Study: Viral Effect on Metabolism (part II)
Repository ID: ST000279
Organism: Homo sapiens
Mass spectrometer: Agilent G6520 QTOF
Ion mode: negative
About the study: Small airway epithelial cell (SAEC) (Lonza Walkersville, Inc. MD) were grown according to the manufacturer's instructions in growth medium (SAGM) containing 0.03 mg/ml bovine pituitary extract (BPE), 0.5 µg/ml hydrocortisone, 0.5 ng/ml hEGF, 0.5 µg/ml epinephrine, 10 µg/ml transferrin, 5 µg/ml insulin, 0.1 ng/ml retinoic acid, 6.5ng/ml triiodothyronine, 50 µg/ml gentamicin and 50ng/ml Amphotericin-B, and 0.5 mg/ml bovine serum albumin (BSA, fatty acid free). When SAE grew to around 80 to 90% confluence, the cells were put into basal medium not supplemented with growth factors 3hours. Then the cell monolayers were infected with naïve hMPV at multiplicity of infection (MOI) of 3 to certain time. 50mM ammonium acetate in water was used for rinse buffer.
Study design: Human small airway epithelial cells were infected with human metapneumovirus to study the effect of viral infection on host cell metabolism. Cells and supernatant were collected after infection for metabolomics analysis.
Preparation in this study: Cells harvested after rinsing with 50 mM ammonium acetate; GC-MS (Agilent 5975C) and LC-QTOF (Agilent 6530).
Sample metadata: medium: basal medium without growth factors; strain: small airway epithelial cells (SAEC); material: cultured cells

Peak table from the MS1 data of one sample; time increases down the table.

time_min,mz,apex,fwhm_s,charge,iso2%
25.89,176.981,3.1e3,33,-,-
25.89,351.096,1.7e3,51,-,-
25.90,273.027,1.9e3,30,-,-
25.92,339.035,2.0e3,9,-,-
25.94,286.101,2.4e3,50,-,-
25.95,390.967,3.1e3,207,-,-
25.97,225.075,2.1e3,13,-,-
26.00,188.942,1.8e3,36,-,-
26.02,294.892,5.1e3,243,-,-
26.02,414.874,4.8e3,205,-,-
26.02,314.881,3.3e3,32,-,-
26.02,412.827,2.7e3,177,-,-
26.09,211.066,1.9e3,125,-,-
26.09,276.933,1.8e3,10,-,-
26.10,307.020,1.9e3,33,-,-
26.15,188.977,1.8e3,29,-,-
26.20,370.869,4.5e3,181,-,-
26.20,356.000,1.8e3,101,-,-
26.22,263.044,2.2e3,8,-,-
26.24,473.847,1.7e3,39,-,-
26.25,214.916,4.9e3,276,-,-
26.25,352.981,1.9e3,35,-,-
26.27,210.921,4.7e3,49,-,-
26.27,316.879,2.0e3,30,-,-
26.27,276.930,1.8e3,16,-,-
26.30,256.963,2.4e3,49,-,-
26.32,267.147,1.8e3,46,-,-
26.32,332.998,1.7e3,209,-,-
26.34,138.986,1.8e3,65,-,-
26.34,297.200,1.7e3,8,-,-
26.35,176.980,2.9e3,17,-,-
26.37,314.877,3.2e3,25,-,-
26.40,339.033,2.5e3,23,-,-
26.40,307.019,2.2e3,46,-,-
26.42,248.973,2.0e3,18,-,-
26.42,276.933,2.0e3,22,-,-
26.44,609.353,2.0e3,17,-,-
26.44,332.002,1.8e3,31,-,-
26.49,263.044,1.9e3,25,-,-
26.50,314.882,3.0e3,16,-,-
26.54,325.028,3.3e3,51,-,-
26.54,255.025,3.2e3,28,-,-
26.55,439.116,2.4e3,30,-,-
26.55,371.002,2.4e3,32,-,-
26.59,273.031,1.8e3,18,-,-
26.60,339.036,2.6e3,26,-,-
26.62,929.545,1.8e3,27,1,-
26.64,462.289,2.0e3,16,-,-
26.65,137.938,4.6e3,356,-,-
26.67,297.204,3.9e3,20,-,-
26.67,445.294,2.8e3,6,-,-
26.67,253.219,2.0e3,19,-,-
26.69,297.157,3.3e3,11,-,-
26.69,487.282,2.1e3,8,-,-
26.70,216.926,1.7e3,22,-,-
26.72,254.025,4.3e3,278,-,-
26.74,467.147,3.0e3,11,-,-
26.74,389.013,1.7e3,6,-,-
26.75,571.242,3.9e3,44,-,-
26.75,474.279,3.0e3,8,-,-
26.75,597.248,2.1e3,5,-,-
26.75,278.156,2.0e3,8,-,-
26.75,515.285,1.7e3,19,-,-
26.77,271.082,5.4e3,19,-,-
26.77,361.193,3.3e3,15,-,-
26.77,451.308,2.3e3,14,-,-
26.77,279.139,2.2e3,5,-,-
26.79,388.973,2.4e3,13,-,-
26.79,757.439,2.2e3,25,-,-
26.79,532.278,1.9e3,10,-,-
26.79,622.352,1.7e3,10,-,-
26.80,423.287,3.5e3,12,-,-
26.80,420.264,2.9e3,51,-,-
26.80,225.082,2.7e3,12,-,-
26.80,285.207,2.4e3,7,-,-
26.80,513.281,2.2e3,44,-,-
26.80,626.383,1.8e3,31,-,-
26.82,755.459,4.9e3,129,1,-
26.82,450.314,4.9e3,39,-,-
26.82,423.279,3.4e3,57,-,-
26.82,490.311,2.8e3,50,-,-
26.82,269.247,2.8e3,18,-,-
26.82,244.991,2.5e3,70,-,-
26.82,492.322,2.3e3,14,-,-
26.82,545.239,2.0e3,9,-,-
26.82,444.259,2.0e3,13,-,-
26.82,329.233,1.9e3,40,-,-
26.82,627.361,1.9e3,10,-,-
26.82,505.296,1.8e3,5,-,-
26.84,232.183,4.3e3,50,-,-
26.84,417.272,3.8e3,116,-,-
26.84,511.294,3.7e3,29,-,-
26.84,460.308,3.5e3,94,-,-
26.84,341.201,3.0e3,9,-,-
26.84,272.037,2.5e3,80,-,-
26.84,451.311,2.3e3,12,-,-
26.84,428.267,2.0e3,17,-,-
26.84,383.128,2.0e3,24,-,-
26.84,637.365,1.8e3,22,-,-
26.84,775.446,1.8e3,19,-,-
26.84,493.318,1.7e3,20,-,-
26.85,591.340,4.4e3,31,-,-
26.85,583.351,4.1e3,48,-,-
26.85,294.987,3.9e3,67,-,-
26.85,499.283,3.7e3,55,-,-
26.85,624.405,3.6e3,65,-,-
26.85,303.220,3.3e3,16,-,-
26.85,404.237,3.1e3,111,-,-
26.85,234.929,2.8e3,35,-,-
26.85,409.281,2.7e3,31,-,-
26.85,393.202,2.3e3,16,-,-
26.85,377.200,2.2e3,18,-,-
26.85,537.329,2.1e3,32,-,-
26.85,514.294,2.0e3,6,-,-
26.85,366.233,2.0e3,22,-,-
26.85,515.294,2.0e3,42,-,-
26.85,217.107,1.9e3,103,-,-
26.85,539.309,1.9e3,31,-,-
26.85,363.218,1.8e3,7,-,-
26.85,470.264,1.8e3,6,-,-
26.85,533.265,1.8e3,22,-,-
26.85,572.264,1.7e3,11,-,-
26.87,304.175,4.0e3,90,-,-
26.87,477.327,3.7e3,17,-,-
26.87,291.218,3.7e3,46,-,-
26.87,262.080,2.9e3,27,-,-
26.87,564.344,2.7e3,135,-,-
26.87,259.229,2.1e3,27,-,-
26.87,467.312,2.1e3,53,-,-
26.87,442.273,1.9e3,10,-,-
26.87,503.306,1.9e3,31,-,-
26.89,475.305,5.5e3,111,-,-
26.89,489.303,4.1e3,64,-,-
26.89,347.216,3.9e3,13,-,-
26.89,487.288,3.5e3,17,-,-
26.89,625.395,3.4e3,90,-,-
26.89,419.275,3.4e3,21,-,-
26.89,592.335,3.1e3,75,-,-
26.89,436.284,2.9e3,51,-,-
26.89,621.360,2.7e3,101,-,-
26.89,517.290,2.5e3,23,-,-
26.89,502.336,2.3e3,10,-,-
26.89,325.035,2.1e3,12,-,-
26.89,611.245,2.0e3,17,-,-
26.89,540.312,1.8e3,13,-,-
26.89,389.268,1.7e3,6,-,-
26.90,474.284,3.5e3,23,-,-
26.90,445.293,3.1e3,15,-,-
26.90,438.968,3.0e3,15,-,-
26.90,344.282,3.0e3,26,-,-
26.90,207.018,2.7e3,26,-,-
26.90,299.236,2.6e3,6,-,-
26.90,501.278,2.2e3,46,-,-
26.90,514.298,2.1e3,50,-,-
26.90,488.295,2.0e3,19,-,-
26.90,584.337,2.0e3,16,-,-
26.90,431.272,2.0e3,12,-,-
26.90,481.310,2.0e3,11,-,-
26.90,444.269,1.9e3,23,-,-
26.90,465.292,1.8e3,11,-,-
26.90,500.287,1.7e3,14,-,-
26.92,415.278,3.3e3,45,-,-
26.92,317.237,3.0e3,43,-,-
26.92,457.290,2.9e3,18,-,-
26.92,361.195,2.6e3,7,-,-
26.92,650.416,2.5e3,67,-,-
26.92,423.325,2.5e3,6,-,-
26.92,497.289,2.4e3,26,-,-
26.92,699.428,2.3e3,14,-,-
26.92,635.365,2.3e3,28,-,-
26.92,233.163,2.3e3,7,-,-
26.92,617.369,2.0e3,28,-,-
26.92,381.215,1.7e3,11,-,-
26.94,365.231,5.4e3,70,-,-
26.94,287.227,5.3e3,42,1,-
26.94,171.139,4.6e3,33,-,-
26.94,609.362,4.6e3,83,-,-
26.94,279.135,4.5e3,9,-,-
26.94,608.386,4.1e3,146,-,-
26.94,261.130,3.5e3,230,-,-
26.94,491.300,2.4e3,25,-,-
26.94,610.356,2.3e3,35,1,-
26.94,451.306,2.3e3,30,-,-
26.94,458.289,1.7e3,10,-,-
26.94,223.032,1.7e3,9,-,-
26.95,448.270,5.4e3,124,-,-
26.95,313.240,3.9e3,18,-,-
26.95,565.329,3.0e3,69,-,-
26.95,538.330,3.0e3,33,-,-
26.95,430.253,2.3e3,39,-,-
26.95,397.229,2.1e3,7,-,-
26.95,292.992,2.0e3,27,-,-
26.95,442.279,1.9e3,9,-,-
26.95,397.150,1.7e3,24,-,-
26.95,521.304,1.7e3,49,-,-
26.97,286.051,4.8e3,325,-,-
26.97,773.471,3.3e3,70,-,-
26.97,446.280,2.9e3,174,-,-
26.97,195.043,2.3e3,14,-,-
26.97,278.158,2.2e3,22,-,-
